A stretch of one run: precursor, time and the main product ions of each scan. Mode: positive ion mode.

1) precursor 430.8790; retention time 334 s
msms <- data.frame(mz = c(270.9302, 252.9202, 350.8972, 288.9382, 234.9092, 334.1487, 224.1080, 190.9635, 172.9516, 215.0985, 272.9340, 226.0893, 249.0466, 369.1706, 250.0923, 173.0537, 253.1323, 301.1431, 205.0867, 226.1213, 276.1330, 289.0882, 227.1016, 143.1191, 221.0730, 247.1204, 129.1075, 164.0254),
  intensity = c(100, 37, 28, 21, 18, 12, 7, 6, 6, 6, 5, 5, 5, 5, 5, 5, 5, 5, 5, 4, 4, 4, 4, 4, 4, 4, 4, 4))

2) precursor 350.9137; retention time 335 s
msms <- data.frame(mz = c(270.9261, 190.9624, 251.1501, 136.9295, 252.9172, 234.9055, 267.1358, 230.1316, 172.9529, 154.9490, 235.1124, 137.0473, 196.0622, 208.9752, 260.1374, 153.0482, 350.9152, 256.9364, 135.0915, 130.0446, 290.1462, 195.1101, 205.0818, 186.1143, 210.0779, 253.1625, 189.1232, 234.1237),
  intensity = c(100, 48, 32, 21, 20, 14, 12, 10, 9, 8, 8, 6, 6, 5, 5, 5, 5, 5, 5, 5, 5, 5, 4, 4, 4, 4, 4, 4))

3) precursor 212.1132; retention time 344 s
msms <- data.frame(mz = c(125.0715, 195.0741, 126.0755, 202.9662, 196.0807, 170.0752, 154.0772, 186.0624, 168.0559, 108.0360, 158.9327, 174.9137, 138.1338, 129.1065, 204.9795, 206.1184, 184.1109, 167.1266, 176.9330, 101.0295, 187.9230, 153.0733, 184.9409, 193.9242, 136.0830, 166.1039, 131.9169, 154.0555),
  intensity = c(100, 29, 12, 9, 9, 7, 6, 6, 5, 4, 4, 4, 4, 3, 3, 3, 3, 3, 3, 3, 3, 3, 2, 2, 2, 2, 2, 2))

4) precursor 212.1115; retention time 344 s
msms <- data.frame(mz = c(125.0711, 195.0752, 153.0616, 126.0680, 168.0536, 196.0824, 155.1540, 154.0467, 165.0013, 197.0822, 96.0789, 193.9386, 111.0068, 202.9736, 139.0023, 98.9825, 127.0854, 123.0516, 167.9551, 101.0262, 186.0722, 180.9228, 190.9513, 166.9406, 170.0835, 187.9322, 175.1265, 186.9356),
  intensity = c(100, 55, 13, 10, 10, 7, 4, 4, 4, 4, 3, 3, 3, 3, 3, 3, 3, 3, 3, 3, 2, 2, 2, 2, 2, 2, 2, 2))

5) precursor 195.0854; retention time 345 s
msms <- data.frame(mz = c(98.9841, 125.0707, 107.0512, 101.0234, 135.0423, 138.9998, 158.9590, 192.9701, 110.0528, 146.0662, 191.9729, 140.9599, 176.1216, 121.1018, 157.0132, 120.0794, 175.1161, 153.0663),
  intensity = c(100, 34, 11, 10, 9, 6, 6, 6, 5, 5, 5, 5, 4, 4, 4, 4, 4, 4))

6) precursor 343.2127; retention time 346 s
msms <- data.frame(mz = c(244.1292, 147.0740, 227.0998, 129.1022, 185.1627, 130.0543, 278.1260, 209.0630, 169.1451, 280.1144, 131.0529, 338.0786, 305.8825, 191.0365, 148.0742, 197.1046, 246.1462, 341.1500, 147.0180, 245.1262, 213.0967, 325.1875, 137.0844, 143.0303, 98.9819, 245.0797, 238.1042, 198.1294),
  intensity = c(100, 34, 22, 17, 13, 10, 10, 9, 9, 9, 9, 8, 7, 7, 7, 7, 7, 7, 7, 7, 7, 7, 7, 6, 6, 6, 6, 6))

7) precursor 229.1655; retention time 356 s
msms <- data.frame(mz = c(151.1209, 211.1444, 193.1364, 137.1068, 194.9416, 212.9531, 181.1300, 202.9651, 183.1129, 110.0999, 152.0562, 200.9218, 209.1049, 97.0738, 175.1141, 212.1425, 179.0213, 204.9323, 166.1414, 213.0081, 186.1028, 213.1473, 165.1359, 165.8947, 138.1138, 147.1158, 210.0976, 194.1354),
  intensity = c(100, 55, 42, 38, 34, 29, 28, 22, 22, 18, 15, 15, 14, 13, 13, 13, 13, 13, 12, 11, 11, 11, 11, 11, 11, 11, 11, 11))

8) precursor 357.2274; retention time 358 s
msms <- data.frame(mz = c(183.1139, 130.0865, 147.1108, 138.0913, 155.1170, 184.1159, 129.1019, 183.1490, 228.1736, 185.0916, 213.1367, 101.0605, 157.1348, 131.0583, 256.1648, 102.0560, 238.1348, 319.9942, 211.1083, 230.9786, 149.0288, 227.1309, 246.1868, 176.0049, 136.0825, 244.1623, 247.1530, 171.0109),
  intensity = c(100, 70, 47, 22, 22, 21, 19, 17, 13, 12, 11, 11, 11, 10, 10, 10, 10, 10, 9, 9, 9, 9, 9, 9, 8, 8, 8, 8))

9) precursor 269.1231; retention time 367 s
msms <- data.frame(mz = c(136.0603, 136.9306, 165.0534, 98.9869, 172.9477, 190.9675, 107.0487, 110.0709, 119.0495, 112.0858, 148.0768, 241.0667, 126.0502, 175.1128, 115.0829, 152.0644, 158.0972, 176.9991, 146.1073, 180.1041, 135.0773, 154.9379, 213.1239, 235.1564, 240.1517, 163.0766, 137.0482, 163.0509),
  intensity = c(100, 22, 15, 10, 8, 7, 7, 7, 7, 7, 7, 6, 6, 6, 6, 6, 6, 6, 6, 6, 5, 5, 5, 5, 5, 5, 5, 5))

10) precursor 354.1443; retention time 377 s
msms <- data.frame(mz = c(136.0753, 193.1006, 137.0814, 183.1101, 129.0935, 130.0849, 183.0413, 242.0798, 126.0560, 147.0760, 281.9766, 177.0715, 230.1539, 155.1115, 100.0412, 139.0880, 202.9702, 178.9754, 110.0654, 294.9746, 183.9194, 194.1233, 222.1221, 287.1074, 289.1606, 222.9186, 194.9634, 215.1458),
  intensity = c(100, 27, 21, 18, 11, 11, 8, 8, 8, 8, 8, 8, 7, 7, 7, 7, 7, 7, 7, 7, 6, 6, 6, 6, 6, 6, 6, 6))

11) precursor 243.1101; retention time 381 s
msms <- data.frame(mz = c(197.0905, 141.0650, 225.0839, 132.0647, 175.1199, 109.0814, 147.1101, 147.0009, 110.0764, 211.0934, 229.0164, 188.0025, 122.0643, 156.9725, 169.0961, 136.0405, 197.0164, 183.1054, 152.0028, 198.0857, 180.0640, 151.0881, 175.0160, 182.1104, 114.0742, 142.0687, 214.9929, 155.1209),
  intensity = c(100, 16, 15, 13, 12, 12, 10, 10, 8, 8, 8, 7, 7, 7, 7, 6, 6, 6, 6, 6, 6, 6, 6, 6, 5, 5, 5, 5))

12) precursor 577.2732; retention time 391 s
msms <- data.frame(mz = c(217.0811, 244.0908, 213.0135, 316.1535, 227.0621, 189.0886, 201.1252, 288.1561, 417.1909, 218.0823, 445.2036, 328.1081, 245.0739, 215.1028, 155.0726, 344.1463, 325.0418, 262.1039, 187.1060, 173.0893, 317.1562, 199.0765, 214.0204, 284.1004, 127.0892, 214.0703, 226.0854, 376.1980),
  intensity = c(100, 38, 36, 25, 21, 18, 17, 16, 16, 16, 14, 11, 11, 11, 10, 10, 9, 9, 9, 9, 9, 9, 8, 8, 8, 8, 8, 8))

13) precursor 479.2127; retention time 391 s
msms <- data.frame(mz = c(213.0140, 155.0807, 98.9851, 227.0684, 113.0382, 156.0831, 186.0751, 115.0381, 126.0562, 97.0274, 153.0043, 148.0313, 130.0500, 476.2879, 164.9899, 212.1346, 185.1016, 435.1152, 127.0851, 144.0686, 174.0790, 189.0924, 327.1697, 314.0785, 195.0058, 220.0618, 310.0094, 346.1201),
  intensity = c(100, 81, 37, 22, 21, 16, 13, 13, 12, 10, 10, 10, 9, 9, 9, 9, 8, 8, 8, 8, 8, 7, 7, 7, 7, 7, 7, 7))

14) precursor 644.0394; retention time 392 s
msms <- data.frame(mz = c(324.0392, 376.0272, 358.7248, 307.0814, 529.7076, 99.0542, 275.2423, 298.0365, 410.6927, 189.1162, 355.1211, 156.0853, 309.0950, 316.1368, 393.9840, 420.9962, 340.0050, 346.2027, 375.9807, 266.1530, 382.0980, 495.9956, 204.0916, 286.1482, 128.0894, 318.0146, 374.1693, 394.9973),
  intensity = c(100, 90, 84, 77, 72, 69, 65, 65, 65, 64, 62, 61, 61, 61, 60, 60, 59, 59, 58, 57, 57, 57, 55, 55, 53, 51, 51, 51))

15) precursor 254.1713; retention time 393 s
msms <- data.frame(mz = c(195.1135, 155.0822, 167.1194, 196.1187, 125.0706, 194.1273, 168.1229, 137.0469, 98.0592, 237.1344, 154.0740, 197.1178, 133.1016, 166.1322, 193.0952, 107.0622, 120.0807),
  intensity = c(100, 22, 18, 13, 13, 6, 4, 3, 3, 2, 2, 2, 1, 1, 1, 1, 1))

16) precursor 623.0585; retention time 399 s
msms <- data.frame(mz = c(540.0059, 477.9897, 558.0157, 393.9714, 475.9921, 455.9893, 415.9710, 413.9754, 541.0090, 331.9551, 289.9440, 457.9850, 351.9591, 478.9922, 269.9382, 559.0162, 395.9686, 329.9606),
  intensity = c(100, 32, 32, 23, 19, 17, 16, 14, 11, 11, 8, 6, 6, 6, 5, 5, 5, 4))

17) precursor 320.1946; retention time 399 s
msms <- data.frame(mz = c(173.1271, 258.1352, 198.1126, 128.1043, 180.1039, 130.0835, 174.1313, 304.1447, 259.1336, 226.1059, 208.0963, 216.1224, 286.1234, 276.1484, 155.0893, 109.0325, 115.0380, 142.0859, 126.0509, 196.0933, 240.1255, 244.1212, 161.9793, 213.1242, 145.0454, 105.0631, 112.1088, 114.0886),
  intensity = c(100, 66, 21, 21, 20, 19, 18, 18, 16, 14, 12, 11, 10, 9, 8, 6, 6, 6, 6, 6, 6, 6, 5, 5, 5, 5, 5, 4))

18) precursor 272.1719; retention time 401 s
msms <- data.frame(mz = c(215.1412, 127.0858, 247.0647, 257.0402, 130.0872, 190.9580, 169.1363, 240.9654, 211.0181, 145.0634, 255.0675, 191.0330, 110.0705, 202.9766, 146.0114, 156.0887, 223.1597, 128.0868, 257.9762, 142.0805, 227.0077, 197.0055, 168.0733, 153.0577, 139.0849, 166.9484, 226.0497, 220.8795),
  intensity = c(100, 48, 19, 19, 15, 14, 14, 13, 11, 10, 10, 9, 8, 8, 8, 8, 8, 7, 7, 7, 7, 7, 7, 7, 7, 7, 7, 6))

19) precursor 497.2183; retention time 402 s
msms <- data.frame(mz = c(138.0551, 204.0866, 126.0545, 186.0753, 144.0671, 168.0679, 139.0570, 195.1123, 98.0666, 109.0509, 230.1435, 254.1633, 192.1070, 234.1053, 328.1042, 243.0983, 279.1430, 187.0452, 242.1127, 318.0527, 136.0730, 366.9278, 494.9197, 96.0438, 140.0677, 276.0059, 221.0856, 302.1380),
  intensity = c(100, 30, 28, 24, 19, 14, 11, 7, 5, 5, 5, 4, 4, 4, 4, 4, 4, 3, 3, 3, 3, 3, 3, 3, 3, 3, 3, 3))

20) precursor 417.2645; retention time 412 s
msms <- data.frame(mz = c(241.1293, 304.1578, 199.1101, 243.1351, 287.1337, 229.1559, 400.2229, 112.0870, 286.1488, 175.1267, 231.1046, 127.0860, 281.0646, 135.0288, 217.0871, 227.1170, 305.1735, 382.2040, 158.1027, 401.2165, 234.1011, 197.1307, 242.1178, 106.0544, 215.0139, 184.1099, 252.1049, 261.1427),
  intensity = c(100, 56, 42, 37, 33, 23, 23, 20, 18, 16, 16, 15, 15, 14, 14, 14, 14, 13, 13, 13, 12, 12, 12, 11, 11, 11, 11, 11))

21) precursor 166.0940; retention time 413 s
msms <- data.frame(mz = c(120.0801, 103.0542, 121.0847, 104.0545, 102.0551, 103.0798, 122.0896, 118.0645, 120.1459, 151.0258, 166.0912, 139.1200, 133.0042, 104.0931, 108.0214),
  intensity = c(100, 76, 21, 8, 5, 4, 3, 3, 3, 3, 3, 3, 3, 3, 3))

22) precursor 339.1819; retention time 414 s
msms <- data.frame(mz = c(164.0817, 136.0846, 147.0551, 134.0704, 293.1667, 166.0998, 226.0629, 258.1251, 146.0983, 243.1014, 173.0893, 247.1503, 191.0217, 295.1028, 179.0959, 195.0054, 294.2060, 148.0558, 293.2016, 110.0761, 135.0701, 159.0779, 249.1683, 109.0700, 122.0636, 121.0744, 191.0440, 95.0599),
  intensity = c(100, 32, 19, 18, 18, 11, 9, 8, 8, 8, 7, 7, 7, 7, 7, 6, 6, 6, 6, 6, 6, 6, 6, 6, 6, 6, 6, 6))

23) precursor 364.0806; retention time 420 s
msms <- data.frame(mz = c(152.0561, 120.0798, 166.0851, 153.0557, 110.0693, 135.0306, 156.0769, 348.1509, 346.1703, 273.2263, 199.1171, 260.1205, 179.0439, 133.0306, 222.1389, 138.0063, 289.0698, 121.0787, 247.9218, 110.0322, 272.9674, 97.0323, 109.0293, 166.0564, 173.0527, 228.0690, 141.1041, 214.0731),
  intensity = c(100, 56, 23, 11, 8, 8, 5, 3, 3, 3, 3, 3, 3, 3, 3, 2, 2, 2, 2, 2, 2, 2, 2, 2, 2, 2, 2, 2))

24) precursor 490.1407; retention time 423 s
msms <- data.frame(mz = c(120.0816, 166.0862, 121.0844, 223.1092, 167.0922, 130.0416, 149.0618, 148.0322, 213.0141, 120.1092, 158.1001, 244.0894, 122.0817, 102.0546, 173.0650, 126.0540, 307.6708, 170.0487, 226.0859, 382.2004, 452.7073, 305.1366, 129.0906, 143.1195, 229.1529, 242.1116, 294.1539, 130.0717),
  intensity = c(100, 66, 12, 7, 7, 6, 6, 4, 4, 4, 4, 4, 4, 3, 3, 3, 3, 3, 3, 3, 3, 3, 3, 3, 3, 3, 3, 3))

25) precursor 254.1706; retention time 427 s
msms <- data.frame(mz = c(195.1138, 197.1266, 167.1210, 194.1327, 169.1292, 137.0460, 120.0777, 154.0766, 125.0714, 98.0598, 196.1140, 149.1007, 110.0687, 178.1335, 97.0716, 95.0504, 237.9117, 133.0511, 196.9081, 222.1314, 193.0145, 211.1543, 178.0766, 193.1055, 185.9577, 122.0947, 237.1330, 110.0029),
  intensity = c(100, 25, 15, 9, 9, 8, 8, 6, 6, 6, 5, 5, 4, 4, 4, 4, 4, 4, 4, 4, 4, 4, 3, 3, 3, 3, 3, 3))

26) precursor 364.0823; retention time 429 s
msms <- data.frame(mz = c(152.0573, 120.0811, 110.0724, 166.0869, 153.0430, 135.0249, 181.0972, 149.0301, 156.0716, 210.1182, 249.0947, 121.0871, 153.0989, 98.0933, 265.1294, 187.1072, 128.0490, 273.8807, 255.1393, 98.9793, 191.0695, 325.1464, 246.9224, 305.0226, 271.0911, 197.1300, 127.1043, 180.9955),
  intensity = c(100, 27, 15, 7, 7, 6, 4, 4, 4, 4, 4, 4, 4, 3, 3, 3, 3, 3, 3, 3, 3, 3, 3, 3, 3, 3, 3, 3))

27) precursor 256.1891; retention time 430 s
msms <- data.frame(mz = c(197.1273, 195.1108, 169.1332, 98.0602, 196.1141, 239.1533, 99.0876, 152.1074, 167.1126, 124.1091, 170.1343, 254.1616, 177.0987, 99.0646, 123.0487, 125.0686, 95.8944, 108.0445, 209.1377, 110.0972, 156.0845, 168.1308, 198.1286, 113.0855, 127.0839, 173.0946, 153.0639, 222.1187),
  intensity = c(100, 72, 36, 32, 19, 18, 16, 15, 14, 14, 10, 10, 9, 8, 8, 7, 7, 7, 6, 6, 6, 6, 6, 5, 5, 5, 5, 4))

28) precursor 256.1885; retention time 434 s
msms <- data.frame(mz = c(197.1287, 169.1324, 195.1126, 98.0599, 198.1339, 127.0876, 254.1556, 129.1002, 167.1183, 125.0705, 170.1382, 194.1328, 170.1583, 99.0954, 152.1090, 112.0606, 121.9927, 137.0444, 111.0807, 169.0961, 221.1109, 122.0455, 206.9582, 136.0701, 136.9301, 151.0810, 124.0783, 111.0297),
  intensity = c(100, 52, 48, 21, 12, 10, 10, 9, 9, 9, 8, 8, 7, 7, 6, 6, 6, 6, 5, 5, 5, 5, 5, 5, 5, 5, 5, 5))

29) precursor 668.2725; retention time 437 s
msms <- data.frame(mz = c(622.0322, 326.1197, 280.1151, 327.1250, 308.1106, 182.0792, 260.0880, 393.9864, 184.0642, 488.1631, 623.0229, 540.0151, 147.0471, 127.0420, 312.0126, 442.1662, 338.0002, 227.9924, 198.0288, 505.5880, 264.9312, 343.0499, 440.1561, 214.1046, 477.9859, 174.0370, 475.9794, 488.0518),
  intensity = c(100, 54, 15, 14, 14, 13, 11, 11, 10, 10, 9, 9, 9, 8, 8, 8, 8, 8, 8, 7, 7, 7, 7, 7, 7, 7, 7, 7))

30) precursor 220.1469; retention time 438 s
msms <- data.frame(mz = c(156.0760, 110.0712, 157.0813, 141.1012, 98.0295, 153.1028, 126.0895, 136.9342, 129.0958, 174.0643, 197.1566, 178.1332, 154.9521, 138.0145, 95.0606, 111.0712, 129.0717, 211.1422, 110.1155, 115.0923, 151.0240, 172.9655, 206.0368, 180.1420, 158.9331, 114.0704, 193.9700, 122.0687),
  intensity = c(100, 38, 16, 11, 10, 9, 9, 8, 8, 7, 6, 6, 6, 6, 5, 5, 5, 5, 5, 5, 5, 5, 5, 5, 5, 5, 5, 5))

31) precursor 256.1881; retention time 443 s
msms <- data.frame(mz = c(197.1289, 195.1136, 169.1332, 98.0571, 198.1323, 124.1143, 110.0719, 196.1158, 127.0863, 152.1094, 239.1481, 169.0804, 97.0296, 99.0906, 184.9348, 152.0585, 181.0931, 211.1532, 128.0850, 139.0704, 200.0292, 130.0831, 177.1096, 190.9616, 153.0977, 254.1641, 122.1001, 186.9805),
  intensity = c(100, 56, 25, 14, 14, 13, 11, 11, 10, 9, 8, 6, 6, 6, 6, 6, 5, 5, 5, 5, 5, 5, 5, 5, 5, 5, 4, 4))

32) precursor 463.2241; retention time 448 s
msms <- data.frame(mz = c(217.0807, 189.0887, 171.0761, 187.1083, 247.1308, 148.0572, 215.1040, 145.0940, 245.0771, 316.1486, 159.1216, 201.0855, 102.0857, 127.0854, 218.0909, 194.9587, 242.1544, 101.0707, 265.0993, 233.1293, 152.0492, 171.1488, 182.1028, 273.0897, 145.0585, 212.1347, 190.0794, 251.0345),
  intensity = c(100, 75, 56, 44, 29, 28, 19, 17, 11, 11, 10, 9, 9, 9, 8, 8, 8, 8, 8, 7, 7, 7, 7, 7, 7, 6, 6, 6))

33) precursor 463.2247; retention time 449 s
msms <- data.frame(mz = c(217.0818, 187.1064, 189.0885, 148.0590, 171.0739, 145.0986, 129.0588, 247.1310, 145.0620, 190.0886, 270.1447, 345.9894, 130.0485, 184.0569, 101.0692, 116.0349, 142.0813, 127.0709, 201.1231, 218.0891, 316.1506, 234.1195, 316.2020, 245.1316, 224.1400, 199.1422, 215.1030, 129.1100),
  intensity = c(100, 51, 47, 39, 39, 20, 19, 18, 17, 11, 10, 9, 9, 9, 9, 8, 8, 8, 8, 8, 8, 8, 8, 8, 8, 8, 8, 8))

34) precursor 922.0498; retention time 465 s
msms <- data.frame(mz = c(156.1064, 116.9958, 537.2721, 348.0901, 457.2467, 792.4656, 801.2289, 289.0884, 682.0956, 226.0818, 636.7633, 675.0967, 185.0573, 681.2418, 253.0609, 452.1487, 790.0582, 242.1234, 341.1721, 533.2348, 670.8366, 563.2228, 822.3505),
  intensity = c(100, 83, 78, 71, 71, 70, 69, 64, 64, 60, 60, 60, 59, 59, 58, 58, 58, 56, 55, 55, 55, 54, 52))

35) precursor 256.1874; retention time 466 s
msms <- data.frame(mz = c(197.1295, 169.1333, 152.1061, 198.1336, 98.0584, 239.1538, 124.1074, 127.0850, 195.1023, 196.1392, 128.0835, 153.1071, 99.0950, 170.1350, 153.1388, 100.0950, 98.0754, 123.0897, 239.9986, 112.0759, 116.9613, 179.1050, 113.0360, 199.1301, 135.0243, 185.1016, 210.9825, 165.0493),
  intensity = c(100, 75, 20, 13, 11, 11, 10, 10, 6, 6, 5, 4, 4, 4, 4, 4, 4, 4, 4, 3, 3, 3, 3, 3, 3, 3, 3, 3))

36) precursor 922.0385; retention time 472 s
msms <- data.frame(mz = c(789.9903, 677.8382, 826.5575, 340.1542, 763.5893, 446.2428, 541.1575, 616.6466, 245.0739, 409.0281, 775.1772, 655.3304, 408.1901, 507.2783, 369.0085, 378.2006, 312.1789, 787.2373, 651.0018, 631.5558, 640.8982),
  intensity = c(100, 71, 68, 65, 65, 60, 58, 57, 56, 56, 52, 51, 51, 50, 48, 48, 47, 47, 46, 44, 44))

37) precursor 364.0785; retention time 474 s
msms <- data.frame(mz = c(152.0570, 187.1452, 153.0426, 217.0801, 173.1355, 326.0433, 318.1123, 188.0768, 204.0822, 97.0259, 101.0835, 221.0999, 127.0870, 211.9724, 181.0616, 188.1496, 130.0565, 157.0652, 261.0849, 325.1474, 162.0540, 170.0997, 141.0648, 224.1154, 175.0855, 203.0653, 342.1375),
  intensity = c(100, 21, 17, 10, 7, 7, 6, 6, 6, 6, 6, 6, 6, 6, 5, 5, 5, 5, 5, 5, 4, 4, 4, 4, 4, 4, 4))

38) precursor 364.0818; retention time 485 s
msms <- data.frame(mz = c(152.0559, 187.1402, 135.0294, 153.0543, 116.0733, 152.0847, 280.1754, 228.9534, 215.1344, 109.0519, 170.1348, 229.1079, 265.1094, 245.1413, 122.0697, 155.0435, 183.1076, 281.8057, 232.0757, 235.1127, 197.1287, 156.1227),
  intensity = c(100, 21, 15, 14, 8, 7, 6, 6, 6, 6, 5, 5, 5, 5, 5, 5, 4, 4, 4, 4, 4, 4))

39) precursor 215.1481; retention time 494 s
msms <- data.frame(mz = c(125.0705, 173.1114, 195.0770, 153.0660, 126.0746, 158.0815, 145.0767, 129.1036, 183.0783, 157.0768, 144.0776, 174.1070, 102.0530, 182.0928, 115.0532, 124.0867, 148.0760, 199.1119, 151.1249, 189.1301, 198.1048, 184.0252, 130.0614, 211.0872, 213.1232, 118.0632, 203.1295, 156.0828),
  intensity = c(100, 24, 20, 17, 13, 12, 7, 6, 6, 5, 5, 5, 4, 4, 4, 4, 4, 3, 3, 3, 3, 3, 3, 3, 3, 3, 3, 3))

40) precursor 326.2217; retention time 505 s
msms <- data.frame(mz = c(229.1546, 215.1383, 183.1492, 116.0705, 230.1575, 185.1656, 216.1428, 166.0639, 184.1533, 211.1450, 98.0607, 169.1329, 120.0830, 181.0969, 180.0765, 129.1022, 213.1242, 134.0722, 152.1073, 175.1182, 153.0653, 292.1156, 117.0722, 126.0506, 114.0928, 209.0934, 197.1353, 130.0886),
  intensity = c(100, 38, 36, 13, 10, 5, 5, 4, 4, 4, 3, 3, 3, 3, 3, 2, 2, 2, 2, 2, 2, 2, 2, 2, 2, 2, 2, 1))

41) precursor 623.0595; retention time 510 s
msms <- data.frame(mz = c(540.0084, 558.0191, 477.9888, 393.9709, 455.9879, 475.9931, 541.0087, 413.9774, 415.9737, 331.9574, 351.9607, 289.9427, 353.9547, 287.9482, 457.9852, 478.9826, 187.1082, 197.1297, 269.9373, 395.9678),
  intensity = c(100, 35, 33, 22, 16, 16, 16, 14, 14, 12, 10, 8, 6, 6, 5, 5, 5, 5, 5, 4))

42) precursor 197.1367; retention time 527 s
msms <- data.frame(mz = c(154.0735, 153.0654, 124.1116, 169.1320, 100.0770, 180.1064, 141.1371, 155.0706, 182.0828, 98.0575, 114.1000, 153.0942, 158.0361, 110.0541, 133.9876, 97.0438, 112.0304, 137.0697, 195.1249, 123.0512, 110.0829, 137.0504, 179.0823, 154.1591, 97.0745, 136.1000, 95.0498, 121.1000),
  intensity = c(100, 29, 28, 26, 20, 20, 14, 13, 8, 7, 7, 6, 6, 6, 5, 5, 5, 5, 5, 5, 5, 5, 5, 5, 5, 4, 4, 4))

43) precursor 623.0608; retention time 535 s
msms <- data.frame(mz = c(540.0044, 477.9878, 558.0178, 393.9697, 475.9918, 455.9873, 415.9714, 413.9757, 541.0115, 331.9542, 351.9579, 457.9835, 289.9464, 329.9573, 395.9621, 478.9841, 311.9502, 291.9373, 353.9533, 269.9351),
  intensity = c(100, 38, 29, 22, 21, 16, 12, 12, 11, 10, 9, 7, 6, 5, 5, 5, 5, 4, 4, 4))

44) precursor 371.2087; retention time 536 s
msms <- data.frame(mz = c(185.1294, 130.0498, 129.0639, 268.2237, 197.1304, 243.1333, 250.2184, 165.0197, 240.0984, 212.1082, 195.0750, 141.1092, 157.1318, 140.1035, 147.0770, 95.0851, 337.2390, 181.0952, 310.2317, 132.1000, 308.1531, 198.1308, 355.2385, 209.0951, 112.1128, 223.1963, 214.1000, 286.2396),
  intensity = c(100, 47, 46, 39, 38, 35, 30, 23, 14, 13, 12, 12, 11, 10, 10, 10, 9, 9, 9, 8, 8, 8, 8, 8, 7, 7, 7, 7))

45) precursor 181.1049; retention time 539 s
msms <- data.frame(mz = c(125.0711, 135.0896, 121.0708, 164.0169, 136.0959, 97.0828, 179.1144, 109.0688, 100.9632, 126.0736, 108.0667, 134.0551, 127.0500, 153.1011, 163.0191, 121.1336, 111.0914, 124.0843, 151.1246, 141.0213),
  intensity = c(100, 99, 27, 19, 16, 14, 13, 11, 10, 10, 10, 10, 10, 9, 8, 8, 8, 8, 8, 8))

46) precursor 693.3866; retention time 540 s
msms <- data.frame(mz = c(337.1874, 272.1623, 312.1551, 422.2108, 169.1337, 329.1848, 201.1211, 365.1846, 330.1662, 254.1518, 155.0816, 197.1290, 266.1141, 590.3383, 226.1542, 211.1387, 622.0352, 215.1371, 229.1178, 313.1633, 425.2402, 443.2437, 394.2144, 331.1694, 423.1986, 394.1855, 141.1002, 187.1416),
  intensity = c(100, 88, 87, 82, 64, 52, 52, 49, 49, 46, 45, 31, 30, 29, 27, 26, 24, 22, 21, 20, 20, 18, 18, 17, 17, 16, 15, 15))

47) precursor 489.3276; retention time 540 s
msms <- data.frame(mz = c(183.1484, 197.1292, 217.1335, 211.1433, 245.1263, 120.0814, 215.0210, 279.1703, 263.1393, 201.1270, 225.1265, 300.1372, 376.2237, 377.2299, 132.0993, 187.1094, 282.1121, 183.1102, 130.0583, 245.1894, 230.1340, 215.1378, 187.0887, 229.1576, 244.0992, 212.1000, 233.1290, 306.1048),
  intensity = c(100, 87, 73, 68, 67, 49, 40, 32, 31, 29, 24, 19, 19, 19, 17, 17, 15, 14, 14, 14, 14, 13, 13, 13, 12, 12, 12, 12))

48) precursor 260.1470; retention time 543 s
msms <- data.frame(mz = c(158.0920, 228.0999, 112.0846, 182.0929, 100.0727, 170.0616, 201.1053, 120.0807, 229.1019, 114.0546, 159.0772, 184.1109, 141.0695, 210.0853, 215.1319, 171.0564, 175.0868, 253.1207, 147.0906, 172.0746, 197.1284, 98.0350, 222.0764, 125.0711, 224.0948, 179.0283, 111.0807, 130.0672),
  intensity = c(100, 72, 55, 53, 49, 41, 33, 30, 28, 27, 26, 26, 18, 15, 15, 13, 12, 10, 10, 10, 10, 10, 9, 9, 8, 8, 8, 8))

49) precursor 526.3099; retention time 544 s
msms <- data.frame(mz = c(336.1524, 169.1329, 197.1286, 211.1463, 155.0825, 223.0701, 245.1285, 136.0627, 313.1579, 310.1389, 292.1302, 127.0879, 229.1178, 268.1265, 244.1274, 337.1568, 201.1245, 183.1477, 381.2159, 229.1532, 169.1027, 226.0774, 265.1216, 256.1389, 130.0620, 249.0805, 284.1331, 219.1299),
  intensity = c(100, 56, 27, 26, 24, 22, 21, 19, 19, 18, 18, 16, 16, 15, 15, 14, 14, 13, 13, 13, 12, 12, 12, 12, 11, 11, 11, 10))

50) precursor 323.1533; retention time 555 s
msms <- data.frame(mz = c(220.1125, 132.0802, 305.1262, 179.0475, 133.0854, 221.1145, 259.1206, 130.0646, 105.0693, 227.0657, 169.0738, 115.0525, 277.1350, 321.2554, 167.0504, 117.0604, 136.0727, 243.0910, 174.0757, 178.0882, 260.1304, 278.1464, 155.0630, 215.0654, 158.0553, 305.2602, 269.2047, 220.0109),
  intensity = c(100, 45, 28, 19, 17, 15, 14, 14, 11, 9, 8, 6, 5, 5, 5, 5, 4, 4, 4, 4, 4, 4, 4, 3, 3, 3, 3, 3))

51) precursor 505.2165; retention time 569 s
msms <- data.frame(mz = c(231.0976, 247.1083, 136.0753, 313.1184, 232.1008, 167.0813, 213.0906, 248.1132, 137.0814, 275.1070, 444.3485, 182.0764, 202.0868, 201.1061, 246.1182, 120.0818, 211.1432, 315.0974, 317.1097, 259.1209, 132.1032, 141.0630, 245.0846, 197.0760, 311.1800, 116.0729, 229.0788, 170.0453),
  intensity = c(100, 14, 14, 8, 7, 4, 4, 4, 3, 3, 3, 2, 2, 2, 2, 2, 2, 2, 2, 1, 1, 1, 1, 1, 1, 1, 1, 1))

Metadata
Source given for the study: Colostethus panamansis
Instrument: maXis
This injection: medium: R2A broth; extract: ethyl acetate; setting: ventral skin
Data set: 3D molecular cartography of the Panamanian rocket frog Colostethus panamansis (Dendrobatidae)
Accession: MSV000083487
